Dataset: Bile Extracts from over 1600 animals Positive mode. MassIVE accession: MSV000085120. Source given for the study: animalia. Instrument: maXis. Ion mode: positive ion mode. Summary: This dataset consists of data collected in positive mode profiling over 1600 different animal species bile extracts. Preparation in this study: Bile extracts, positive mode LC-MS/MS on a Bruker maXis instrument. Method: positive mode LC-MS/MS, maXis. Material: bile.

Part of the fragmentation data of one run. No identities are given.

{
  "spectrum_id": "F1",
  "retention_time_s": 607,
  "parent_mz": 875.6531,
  "masses": [107.970, 146.981, 164.991, 174.957, 200.951, 203.005, 216.919, 226.911, 226.951, 270.976, 336.871, 336.913, 362.927, 430.890, 454.825, 463.215, 594.438, 603.487, 603.533, 604.530, 605.536, 624.488, 625.509, 626.516, 749.513, 750.507, 751.517, 806.570, 807.570, 808.454, 808.584, 809.478, 809.591, 810.489, 810.605, 875.644],
  "heights": [6, 100, 9, 7, 15, 5, 7, 8, 17, 15, 6, 8, 7, 6, 5, 6, 5, 11, 39, 14, 9, 5, 43, 24, 44, 35, 5, 13, 5, 8, 92, 7, 49, 8, 12, 82]
}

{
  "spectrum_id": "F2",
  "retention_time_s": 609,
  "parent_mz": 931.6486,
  "masses": [146.980, 158.967, 199.074, 226.951, 260.100, 277.105, 286.992, 287.090, 295.106, 305.103, 323.110, 324.109, 362.159, 362.935, 430.920, 542.239, 543.221, 613.522, 677.561, 760.493, 796.498, 796.556, 797.580, 798.407, 798.481, 799.493, 808.563, 860.615, 861.610, 871.615, 872.581, 872.654, 927.666, 928.681, 929.683, 931.640],
  "heights": [16, 8, 6, 34, 8, 9, 7, 13, 9, 9, 45, 10, 7, 9, 14, 7, 6, 10, 8, 9, 7, 13, 12, 9, 20, 12, 9, 7, 8, 12, 6, 13, 8, 40, 51, 100]
}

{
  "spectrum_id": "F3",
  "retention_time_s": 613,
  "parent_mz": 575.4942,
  "masses": [134.998, 200.950, 226.947, 496.193, 572.512, 573.463, 573.533, 575.497],
  "heights": [6, 10, 6, 5, 4, 5, 7, 100]
}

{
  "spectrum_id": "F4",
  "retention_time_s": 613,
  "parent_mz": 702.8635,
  "masses": [158.964, 159.967, 176.070, 184.080, 200.958, 226.886, 226.949, 227.058, 227.962, 294.935, 362.882, 362.920, 413.267, 430.886, 430.923, 632.555],
  "heights": [31, 3, 3, 3, 4, 6, 100, 3, 4, 3, 6, 10, 3, 3, 5, 5]
}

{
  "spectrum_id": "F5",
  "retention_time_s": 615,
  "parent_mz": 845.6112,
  "masses": [146.979, 158.963, 189.087, 200.953, 205.089, 207.105, 216.925, 226.948, 233.087, 235.101, 251.090, 279.058, 279.088, 280.092, 297.094, 307.239, 352.888, 404.902, 561.332, 673.445, 673.480, 674.466, 709.578, 710.585, 733.466, 734.432, 734.492, 780.519, 782.569, 785.438, 785.541, 785.603, 786.582, 842.650, 843.650, 845.607],
  "heights": [12, 12, 5, 12, 4, 4, 4, 27, 4, 7, 5, 6, 19, 4, 24, 4, 3, 3, 9, 7, 8, 4, 7, 4, 8, 3, 6, 4, 4, 4, 6, 12, 8, 7, 8, 100]
}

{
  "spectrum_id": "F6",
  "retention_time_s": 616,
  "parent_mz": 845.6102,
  "masses": [146.982, 158.947, 200.949, 207.104, 216.922, 217.087, 226.948, 235.086, 243.947, 251.095, 261.074, 279.085, 281.099, 297.096, 298.097, 561.338, 663.503, 673.439, 674.440, 709.574, 710.570, 721.465, 730.531, 731.550, 733.399, 733.489, 734.441, 734.480, 785.592, 786.594, 787.605, 808.595, 842.564, 842.640, 843.658, 845.608],
  "heights": [6, 3, 5, 5, 5, 9, 19, 6, 3, 3, 5, 20, 3, 28, 6, 3, 3, 7, 3, 6, 4, 3, 4, 3, 4, 9, 4, 3, 12, 6, 5, 3, 3, 21, 10, 100]
}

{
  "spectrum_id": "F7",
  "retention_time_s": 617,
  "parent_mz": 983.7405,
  "masses": [146.981, 158.959, 170.181, 200.946, 216.926, 226.950, 227.923, 294.925, 310.918, 336.920, 362.911, 369.881, 378.913, 404.921, 420.887, 422.866, 430.925, 437.176, 437.206, 597.489, 599.481, 701.489, 723.497, 724.478, 782.454, 782.570, 783.525, 784.545, 808.580, 809.563, 851.482, 983.742],
  "heights": [6, 7, 2, 5, 3, 21, 2, 2, 3, 5, 3, 2, 3, 3, 3, 2, 4, 5, 3, 3, 2, 2, 6, 4, 2, 10, 3, 3, 4, 2, 3, 100]
}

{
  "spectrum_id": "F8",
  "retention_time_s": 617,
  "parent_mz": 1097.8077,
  "masses": [146.977, 158.951, 216.915, 226.954, 270.972, 336.932, 420.892, 421.906, 430.909, 436.873, 438.186, 455.167, 488.877, 498.900, 566.889, 634.877, 692.846, 750.526, 754.463, 755.467, 763.503, 808.581, 809.599, 822.463, 822.600, 823.573, 824.507, 825.407, 825.436, 825.513, 825.617, 826.504, 861.623, 1095.723, 1095.789, 1097.815],
  "heights": [6, 6, 11, 33, 9, 8, 8, 6, 13, 5, 6, 5, 6, 11, 6, 5, 8, 8, 19, 8, 7, 24, 12, 9, 31, 13, 43, 6, 8, 33, 6, 7, 6, 8, 6, 100]
}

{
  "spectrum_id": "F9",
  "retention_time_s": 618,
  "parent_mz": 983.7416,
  "masses": [146.985, 158.962, 200.954, 216.919, 226.951, 268.940, 336.932, 362.884, 378.913, 430.922, 431.896, 440.961, 498.840, 498.904, 508.904, 575.510, 599.503, 709.584, 721.472, 723.493, 764.464, 780.494, 780.539, 781.557, 782.443, 782.564, 783.604, 808.553, 808.599, 822.615, 846.635, 848.666, 849.540, 983.742],
  "heights": [7, 5, 5, 3, 20, 2, 3, 3, 2, 3, 2, 2, 2, 2, 2, 2, 7, 4, 4, 3, 2, 3, 2, 3, 3, 7, 4, 3, 4, 3, 3, 3, 2, 100]
}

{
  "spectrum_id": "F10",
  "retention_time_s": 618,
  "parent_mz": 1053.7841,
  "masses": [146.981, 158.961, 200.956, 226.950, 294.935, 300.884, 309.270, 336.908, 362.899, 362.929, 430.902, 472.894, 540.891, 571.502, 572.506, 582.884, 599.506, 611.512, 617.506, 639.511, 682.814, 780.507, 781.483, 782.519, 782.577, 808.578, 809.551, 822.484, 822.558, 822.614, 823.606, 834.609, 850.510, 876.583, 983.738, 1053.784],
  "heights": [2, 2, 2, 15, 3, 2, 3, 2, 2, 5, 2, 2, 2, 3, 3, 2, 2, 2, 3, 2, 2, 3, 3, 4, 7, 4, 2, 2, 3, 3, 3, 3, 2, 3, 3, 100]
}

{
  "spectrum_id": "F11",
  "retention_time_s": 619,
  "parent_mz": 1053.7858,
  "masses": [146.978, 158.967, 226.947, 243.946, 270.984, 309.280, 310.275, 352.894, 362.938, 472.892, 474.928, 498.895, 506.860, 516.922, 582.894, 599.500, 625.490, 723.480, 723.536, 780.505, 780.557, 781.559, 782.465, 782.581, 783.564, 783.594, 808.536, 808.590, 809.575, 822.603, 834.575, 846.646, 848.636, 850.487, 983.735, 1053.784],
  "heights": [8, 5, 18, 4, 3, 2, 5, 2, 5, 2, 2, 2, 3, 3, 2, 4, 2, 3, 2, 4, 2, 3, 2, 13, 5, 5, 3, 7, 4, 6, 2, 3, 2, 2, 2, 100]
}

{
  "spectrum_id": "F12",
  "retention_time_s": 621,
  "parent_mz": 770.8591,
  "masses": [120.005, 124.987, 146.982, 158.966, 164.010, 184.015, 184.072, 216.921, 219.081, 226.951, 227.905, 227.949, 294.917, 294.937, 355.242, 362.861, 362.884, 362.924, 430.865, 430.903, 466.927, 498.897, 605.537, 606.570, 768.651],
  "heights": [2, 3, 3, 10, 4, 3, 43, 3, 2, 100, 2, 5, 5, 7, 2, 2, 3, 17, 2, 3, 2, 3, 3, 3, 3]
}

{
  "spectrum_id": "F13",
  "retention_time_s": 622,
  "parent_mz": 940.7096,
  "masses": [135.005, 146.981, 158.966, 200.954, 216.921, 218.923, 226.954, 270.975, 294.940, 310.918, 336.924, 362.925, 363.909, 374.159, 375.165, 392.165, 430.892, 430.922, 530.856, 598.833, 625.405, 625.505, 626.517, 749.373, 749.401, 749.501, 750.491, 780.505, 806.539, 808.392, 808.588, 809.557, 831.579, 861.604, 881.642, 940.704],
  "heights": [8, 56, 12, 7, 8, 6, 70, 19, 14, 7, 6, 23, 7, 10, 7, 11, 15, 20, 7, 9, 8, 25, 10, 7, 10, 34, 10, 7, 7, 7, 86, 19, 7, 7, 7, 100]
}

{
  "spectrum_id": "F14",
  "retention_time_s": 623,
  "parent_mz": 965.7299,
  "masses": [146.982, 158.967, 174.958, 200.957, 216.919, 226.955, 228.959, 294.950, 309.287, 310.284, 352.882, 362.922, 413.262, 420.878, 430.906, 437.186, 498.879, 542.264, 543.222, 649.522, 685.435, 749.516, 754.470, 756.470, 773.417, 775.519, 783.562, 808.572, 823.614, 824.519, 825.511, 826.510, 832.582, 834.582, 963.702, 965.731],
  "heights": [6, 3, 1, 4, 4, 6, 1, 2, 1, 1, 3, 3, 2, 2, 3, 2, 2, 1, 1, 1, 1, 1, 1, 1, 1, 2, 1, 2, 2, 2, 3, 2, 2, 2, 1, 100]
}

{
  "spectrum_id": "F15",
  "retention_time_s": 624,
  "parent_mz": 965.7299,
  "masses": [134.996, 146.985, 158.959, 200.949, 216.923, 218.911, 226.951, 270.979, 310.288, 336.926, 352.903, 362.918, 413.264, 420.881, 421.879, 427.359, 430.910, 488.858, 514.908, 572.511, 625.529, 626.529, 651.526, 749.462, 773.496, 774.523, 775.430, 808.587, 809.579, 810.571, 822.596, 825.526, 826.482, 826.528, 834.572, 965.732],
  "heights": [1, 1, 1, 1, 1, 1, 4, 1, 2, 1, 1, 1, 1, 1, 1, 1, 2, 1, 1, 1, 1, 1, 1, 1, 1, 1, 1, 1, 1, 1, 1, 1, 1, 1, 1, 100]
}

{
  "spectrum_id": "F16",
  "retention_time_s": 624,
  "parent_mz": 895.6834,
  "masses": [146.963, 146.981, 158.951, 216.923, 218.922, 226.950, 243.943, 270.983, 325.217, 336.928, 352.893, 362.937, 420.880, 430.897, 472.916, 542.156, 542.252, 543.269, 556.861, 566.890, 603.542, 625.516, 625.568, 754.495, 756.469, 761.581, 763.524, 764.496, 808.592, 823.606, 824.424, 824.501, 825.417, 825.520, 826.490, 895.685],
  "heights": [6, 12, 4, 12, 5, 40, 5, 5, 4, 4, 8, 6, 9, 7, 4, 5, 12, 5, 6, 6, 4, 5, 4, 4, 6, 5, 5, 4, 7, 4, 4, 17, 5, 20, 10, 100]
}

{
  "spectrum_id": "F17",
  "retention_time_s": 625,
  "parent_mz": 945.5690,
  "masses": [146.983, 158.967, 164.996, 200.961, 216.923, 226.953, 227.955, 270.975, 325.197, 336.924, 404.898, 420.885, 430.912, 465.236, 472.903, 474.959, 498.899, 603.549, 604.519, 625.488, 625.529, 626.519, 749.521, 750.516, 751.549, 808.435, 808.585, 809.585, 810.585, 831.596, 941.616, 941.686, 942.632, 942.677, 943.570, 943.737],
  "heights": [70, 22, 8, 12, 9, 50, 14, 13, 9, 17, 9, 8, 9, 9, 15, 8, 12, 21, 8, 25, 49, 25, 43, 25, 8, 9, 100, 72, 22, 9, 9, 22, 8, 11, 8, 38]
}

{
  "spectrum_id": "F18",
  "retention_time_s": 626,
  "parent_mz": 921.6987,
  "masses": [135.007, 146.981, 158.970, 164.988, 200.942, 216.919, 218.920, 226.889, 226.949, 243.940, 294.927, 294.955, 362.919, 390.978, 392.116, 430.915, 447.831, 486.353, 575.419, 600.506, 601.514, 625.480, 636.929, 679.575, 723.495, 782.277, 782.506, 782.562, 783.573, 784.529, 784.586, 797.509, 808.561, 808.612, 856.548, 921.701],
  "heights": [1, 2, 3, 1, 2, 2, 1, 2, 8, 1, 2, 1, 2, 1, 1, 2, 1, 2, 1, 1, 1, 1, 1, 1, 3, 1, 2, 2, 2, 2, 2, 1, 1, 1, 1, 100]
}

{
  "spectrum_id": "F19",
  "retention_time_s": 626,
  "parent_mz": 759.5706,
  "masses": [125.002, 126.007, 158.970, 167.010, 176.070, 184.073, 185.078, 186.076, 200.952, 216.921, 218.928, 226.951, 258.927, 284.914, 296.015, 338.923, 352.884, 362.935, 422.896, 517.335, 527.260, 535.317, 536.313, 577.424, 647.454, 648.453, 649.440, 691.509, 755.429, 756.457, 757.581, 759.575],
  "heights": [2, 1, 6, 2, 1, 100, 4, 2, 3, 9, 2, 11, 1, 2, 1, 1, 2, 2, 1, 2, 1, 6, 2, 1, 18, 6, 1, 1, 1, 2, 1, 79]
}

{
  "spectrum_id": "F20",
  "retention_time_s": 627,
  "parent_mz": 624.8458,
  "masses": [135.003, 158.964, 191.965, 200.954, 201.951, 216.922, 218.921, 226.949, 227.958, 287.143, 310.963, 311.299, 331.962, 340.338, 352.953, 383.031, 393.965, 415.952, 415.981, 455.947, 455.996, 475.949, 475.992, 477.987, 539.935, 540.009, 541.027, 558.019, 622.024, 622.939, 623.016, 623.306],
  "heights": [6, 5, 4, 14, 5, 34, 11, 31, 5, 4, 5, 8, 8, 5, 6, 4, 9, 5, 4, 5, 9, 7, 6, 15, 10, 19, 4, 6, 100, 4, 17, 4]
}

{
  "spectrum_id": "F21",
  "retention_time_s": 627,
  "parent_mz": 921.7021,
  "masses": [135.006, 146.983, 158.958, 200.949, 226.948, 243.936, 294.926, 310.280, 325.230, 336.932, 362.923, 378.913, 395.141, 416.979, 441.209, 446.904, 465.235, 478.324, 488.880, 498.903, 577.504, 599.513, 600.500, 639.548, 723.478, 749.516, 781.494, 782.565, 783.589, 784.593, 785.589, 789.971, 796.584, 808.579, 834.607, 921.700],
  "heights": [1, 4, 1, 1, 5, 1, 1, 1, 1, 1, 2, 1, 1, 1, 1, 1, 1, 1, 1, 1, 1, 1, 1, 1, 2, 1, 1, 3, 1, 1, 1, 1, 1, 1, 1, 100]
}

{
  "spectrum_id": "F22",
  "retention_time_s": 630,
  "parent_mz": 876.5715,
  "masses": [134.999, 146.954, 146.981, 158.967, 164.988, 188.007, 200.947, 226.951, 270.975, 325.225, 336.911, 362.918, 380.947, 404.915, 603.491, 603.539, 604.553, 625.501, 626.514, 627.529, 627.559, 639.544, 749.302, 749.390, 749.501, 750.429, 750.503, 751.438, 808.364, 808.424, 808.580, 809.355, 809.484, 809.593, 810.594, 811.593],
  "heights": [6, 12, 71, 7, 7, 7, 13, 30, 15, 6, 9, 14, 6, 11, 6, 11, 14, 66, 31, 8, 8, 6, 6, 6, 70, 7, 29, 6, 6, 9, 100, 6, 9, 53, 16, 7]
}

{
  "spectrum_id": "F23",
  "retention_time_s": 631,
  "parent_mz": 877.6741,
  "masses": [146.983, 147.984, 158.956, 158.971, 164.994, 200.955, 226.946, 263.227, 270.979, 311.274, 336.892, 336.926, 362.927, 465.245, 472.896, 603.476, 603.527, 604.499, 604.538, 605.542, 625.512, 626.435, 626.527, 627.526, 749.366, 749.428, 749.507, 750.489, 751.528, 808.578, 809.575, 810.523, 810.588, 811.572, 822.572, 877.672],
  "heights": [21, 2, 2, 2, 5, 7, 6, 1, 3, 1, 1, 4, 3, 1, 2, 3, 6, 2, 3, 2, 16, 2, 6, 4, 2, 4, 15, 7, 2, 32, 13, 1, 4, 1, 1, 100]
}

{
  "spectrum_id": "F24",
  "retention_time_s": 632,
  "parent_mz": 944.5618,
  "masses": [146.981, 158.964, 200.951, 216.926, 226.953, 270.975, 336.928, 404.918, 430.877, 430.903, 437.174, 466.161, 472.914, 540.905, 603.527, 604.539, 608.885, 625.443, 625.506, 626.523, 749.392, 749.520, 750.435, 750.486, 751.509, 808.418, 808.479, 808.581, 809.588, 810.500, 810.590, 811.588, 940.682, 941.687, 942.671, 942.737],
  "heights": [46, 9, 13, 11, 36, 11, 15, 10, 8, 9, 7, 8, 8, 8, 15, 12, 11, 13, 50, 17, 8, 35, 10, 39, 10, 12, 16, 100, 40, 8, 28, 8, 11, 13, 8, 9]
}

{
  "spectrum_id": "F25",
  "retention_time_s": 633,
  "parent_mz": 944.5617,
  "masses": [146.983, 200.936, 200.956, 216.923, 226.949, 294.934, 311.938, 325.206, 336.892, 336.924, 352.888, 362.920, 374.160, 392.153, 404.903, 472.899, 603.522, 625.439, 625.506, 626.515, 627.572, 749.295, 749.399, 749.508, 750.489, 751.452, 754.479, 808.443, 808.571, 809.446, 809.571, 810.585, 940.649, 941.648, 941.721, 942.679],
  "heights": [39, 6, 8, 7, 29, 6, 4, 6, 6, 16, 4, 6, 6, 5, 6, 6, 10, 10, 38, 10, 4, 5, 6, 37, 16, 5, 5, 5, 100, 5, 37, 17, 5, 5, 9, 5]
}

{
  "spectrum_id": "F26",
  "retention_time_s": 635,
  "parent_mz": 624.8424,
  "masses": [158.966, 200.935, 200.953, 208.974, 216.923, 218.914, 226.951, 227.956, 248.982, 289.951, 308.087, 311.290, 331.960, 340.336, 351.953, 413.968, 455.995, 475.946, 475.994, 477.987, 540.002, 540.997, 558.014, 621.879, 622.031, 623.015],
  "heights": [15, 6, 8, 4, 28, 8, 17, 4, 4, 3, 3, 8, 6, 7, 4, 4, 4, 3, 4, 14, 11, 3, 7, 4, 100, 16]
}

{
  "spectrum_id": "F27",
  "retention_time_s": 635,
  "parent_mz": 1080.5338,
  "masses": [146.982, 226.954, 260.959, 270.980, 321.229, 336.930, 404.912, 420.884, 425.197, 430.913, 472.880, 540.904, 566.857, 608.876, 625.519, 626.510, 650.883, 692.826, 734.812, 749.509, 750.520, 751.478, 782.556, 783.518, 806.492, 808.418, 808.484, 808.582, 809.414, 809.456, 809.590, 810.578, 822.585, 876.526, 876.578],
  "heights": [10, 23, 5, 8, 5, 7, 5, 6, 4, 14, 6, 7, 5, 7, 12, 5, 5, 5, 5, 17, 14, 6, 4, 5, 5, 16, 16, 100, 7, 5, 46, 11, 9, 5, 6]
}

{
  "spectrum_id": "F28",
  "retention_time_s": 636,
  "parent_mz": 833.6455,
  "masses": [146.981, 158.947, 158.965, 184.075, 200.953, 208.001, 216.923, 218.902, 225.044, 226.951, 244.030, 354.881, 362.906, 420.879, 430.933, 489.238, 491.259, 550.282, 629.555, 649.439, 649.485, 649.513, 650.501, 651.424, 651.512, 652.403, 652.527, 653.541, 677.543, 775.537, 776.500, 776.537, 777.540, 778.533, 831.607, 833.650],
  "heights": [85, 9, 8, 51, 14, 12, 9, 8, 5, 51, 6, 8, 9, 7, 6, 7, 7, 6, 23, 5, 12, 11, 9, 5, 34, 7, 29, 7, 7, 14, 12, 12, 7, 6, 8, 100]
}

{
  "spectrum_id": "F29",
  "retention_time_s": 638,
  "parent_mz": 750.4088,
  "masses": [135.002, 147.997, 174.949, 184.043, 184.073, 185.077, 195.129, 216.928, 226.957, 270.979, 283.253, 299.120, 308.878, 447.149, 468.222, 526.252, 616.499, 616.567, 693.335, 709.195, 709.268, 709.376, 710.151, 710.215, 710.267, 710.378, 711.211, 711.380, 712.175, 712.375, 713.302, 713.372, 750.405],
  "heights": [3, 2, 2, 4, 3, 2, 3, 3, 13, 4, 2, 2, 2, 2, 2, 5, 3, 4, 2, 4, 11, 100, 2, 4, 7, 41, 2, 53, 3, 21, 3, 3, 6]
}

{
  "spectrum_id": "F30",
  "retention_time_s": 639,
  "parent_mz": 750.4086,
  "masses": [153.969, 158.967, 184.072, 200.955, 208.895, 216.924, 218.919, 226.946, 243.951, 265.966, 270.974, 270.997, 271.979, 294.937, 336.914, 352.918, 413.247, 421.209, 524.234, 526.261, 546.923, 606.543, 616.553, 618.561, 694.328, 709.383, 710.388, 711.131, 711.200, 711.251, 711.387, 712.380, 713.339, 713.387, 748.598, 750.404],
  "heights": [2, 8, 3, 4, 2, 3, 4, 15, 3, 2, 2, 3, 3, 2, 2, 2, 2, 3, 3, 7, 2, 2, 7, 2, 2, 100, 46, 3, 3, 5, 61, 14, 2, 5, 2, 8]
}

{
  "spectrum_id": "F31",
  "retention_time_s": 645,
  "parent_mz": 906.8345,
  "masses": [146.981, 158.963, 185.078, 200.956, 226.864, 226.953, 286.991, 294.939, 298.023, 326.890, 362.928, 364.913, 430.914, 462.872, 498.838, 498.891, 499.098, 566.869, 651.476, 651.547, 652.554, 777.499, 782.584, 808.591, 822.588, 834.612, 835.624],
  "heights": [8, 19, 5, 13, 6, 100, 10, 12, 5, 5, 62, 5, 48, 5, 5, 14, 5, 5, 7, 11, 5, 9, 5, 7, 5, 9, 8]
}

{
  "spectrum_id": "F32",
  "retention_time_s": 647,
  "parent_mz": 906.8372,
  "masses": [146.979, 158.964, 176.074, 200.951, 218.923, 226.955, 227.952, 283.021, 294.936, 304.945, 305.015, 361.204, 362.932, 430.914, 431.911, 498.901, 556.857, 559.490, 625.474, 625.516, 651.524, 653.505, 750.470, 775.526, 776.524, 784.587, 835.622, 836.598],
  "heights": [8, 9, 4, 3, 3, 100, 7, 3, 26, 3, 3, 3, 33, 15, 4, 7, 4, 3, 3, 4, 4, 3, 3, 5, 4, 3, 5, 4]
}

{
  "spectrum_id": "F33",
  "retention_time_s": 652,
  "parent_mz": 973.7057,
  "masses": [135.004, 146.984, 158.961, 175.953, 226.950, 227.954, 294.925, 294.945, 323.090, 333.056, 333.109, 336.935, 351.109, 362.926, 430.911, 431.926, 498.868, 498.905, 566.882, 651.531, 652.521, 702.788, 702.867, 775.437, 775.537, 776.557, 809.592, 834.502, 834.594, 835.613, 840.562, 913.522, 914.661, 970.730, 971.733, 973.701],
  "heights": [7, 15, 8, 4, 100, 5, 9, 16, 6, 5, 6, 5, 7, 48, 40, 6, 5, 7, 16, 7, 7, 5, 5, 4, 7, 4, 9, 7, 12, 10, 5, 4, 8, 10, 7, 53]
}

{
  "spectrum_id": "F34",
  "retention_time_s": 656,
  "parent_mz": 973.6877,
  "masses": [146.951, 158.939, 158.962, 226.950, 270.980, 294.939, 351.099, 352.087, 352.900, 362.871, 362.918, 430.913, 498.878, 500.919, 505.971, 566.869, 624.762, 636.992, 651.517, 763.498, 770.862, 808.557, 822.585, 834.548, 834.602, 835.557, 835.604, 862.578, 913.660, 970.741, 971.751, 973.693],
  "heights": [9, 6, 13, 100, 6, 30, 11, 12, 8, 9, 59, 54, 11, 5, 6, 12, 6, 5, 10, 7, 8, 11, 5, 6, 10, 7, 7, 5, 6, 9, 13, 92]
}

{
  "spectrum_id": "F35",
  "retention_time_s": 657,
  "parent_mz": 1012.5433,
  "masses": [146.978, 158.961, 164.991, 200.948, 226.954, 336.922, 362.914, 371.197, 375.191, 404.908, 430.910, 437.193, 472.889, 498.912, 566.860, 583.907, 603.526, 625.391, 625.519, 626.519, 668.851, 740.895, 749.402, 749.506, 750.520, 751.522, 782.583, 806.519, 808.374, 808.453, 808.589, 809.593, 810.584, 811.597, 822.586],
  "heights": [18, 14, 6, 6, 25, 15, 15, 5, 6, 8, 10, 9, 12, 9, 6, 5, 12, 5, 18, 13, 5, 5, 11, 52, 19, 6, 6, 8, 6, 10, 100, 51, 21, 8, 7]
}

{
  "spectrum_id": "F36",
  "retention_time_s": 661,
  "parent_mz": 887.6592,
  "masses": [95.078, 146.983, 158.968, 165.002, 200.949, 206.031, 216.907, 226.896, 226.952, 270.974, 294.932, 352.908, 362.905, 362.939, 392.884, 394.896, 430.928, 472.911, 474.753, 617.553, 618.378, 639.516, 640.538, 754.470, 763.543, 764.472, 764.508, 775.522, 808.532, 808.582, 822.605, 823.604, 834.578, 885.621, 885.678, 887.662],
  "heights": [7, 38, 9, 6, 6, 6, 7, 7, 36, 7, 9, 7, 6, 10, 7, 7, 8, 5, 5, 9, 6, 22, 9, 9, 22, 6, 8, 6, 6, 9, 58, 20, 6, 6, 11, 100]
}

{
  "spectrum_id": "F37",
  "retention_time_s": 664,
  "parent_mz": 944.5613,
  "masses": [134.989, 146.983, 158.961, 200.949, 226.908, 226.948, 270.980, 294.944, 336.926, 402.916, 404.939, 430.903, 474.936, 498.849, 498.894, 604.537, 625.527, 626.467, 626.507, 627.536, 657.469, 749.512, 750.440, 750.512, 751.519, 806.600, 807.493, 808.488, 808.589, 809.388, 809.593, 810.596, 811.581, 941.667, 941.706, 942.728],
  "heights": [6, 67, 12, 19, 14, 34, 13, 9, 19, 6, 6, 14, 7, 9, 8, 6, 46, 11, 12, 16, 6, 44, 10, 20, 12, 8, 7, 20, 100, 11, 41, 22, 11, 6, 8, 11]
}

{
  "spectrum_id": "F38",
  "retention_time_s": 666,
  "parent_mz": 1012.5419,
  "masses": [146.982, 158.964, 200.950, 226.952, 270.974, 294.935, 336.925, 337.939, 362.922, 404.919, 430.899, 474.943, 498.883, 603.520, 625.472, 625.523, 626.518, 702.874, 749.381, 749.425, 749.511, 750.514, 751.481, 751.531, 796.602, 806.548, 808.311, 808.417, 808.499, 808.582, 809.508, 809.585, 810.442, 810.597, 811.595, 876.597],
  "heights": [24, 14, 13, 32, 7, 6, 17, 6, 11, 8, 12, 6, 7, 8, 7, 19, 9, 6, 11, 11, 28, 24, 7, 10, 7, 7, 6, 13, 19, 100, 17, 58, 6, 28, 8, 10]
}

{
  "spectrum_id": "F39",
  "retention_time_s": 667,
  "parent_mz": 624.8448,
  "masses": [158.942, 158.968, 216.891, 216.917, 226.950, 270.965, 287.937, 290.927, 291.945, 331.956, 371.892, 374.916, 418.062, 476.006, 477.987, 540.009, 540.981, 555.010, 558.026, 621.870, 621.922, 622.029, 622.999, 623.046],
  "heights": [4, 5, 6, 10, 10, 5, 4, 6, 4, 4, 4, 4, 4, 5, 10, 8, 5, 4, 6, 4, 4, 100, 7, 23]
}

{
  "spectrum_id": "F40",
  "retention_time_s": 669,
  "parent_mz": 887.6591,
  "masses": [146.944, 146.981, 158.966, 200.952, 226.951, 260.167, 270.954, 283.010, 352.893, 362.921, 366.908, 366.983, 411.215, 430.899, 617.533, 618.557, 639.521, 640.539, 754.493, 763.523, 764.419, 764.504, 775.530, 776.537, 782.410, 822.596, 823.531, 823.602, 885.675, 887.656],
  "heights": [4, 26, 7, 4, 27, 4, 4, 5, 5, 6, 4, 4, 4, 6, 5, 4, 14, 7, 6, 24, 4, 5, 16, 13, 4, 34, 4, 8, 5, 100]
}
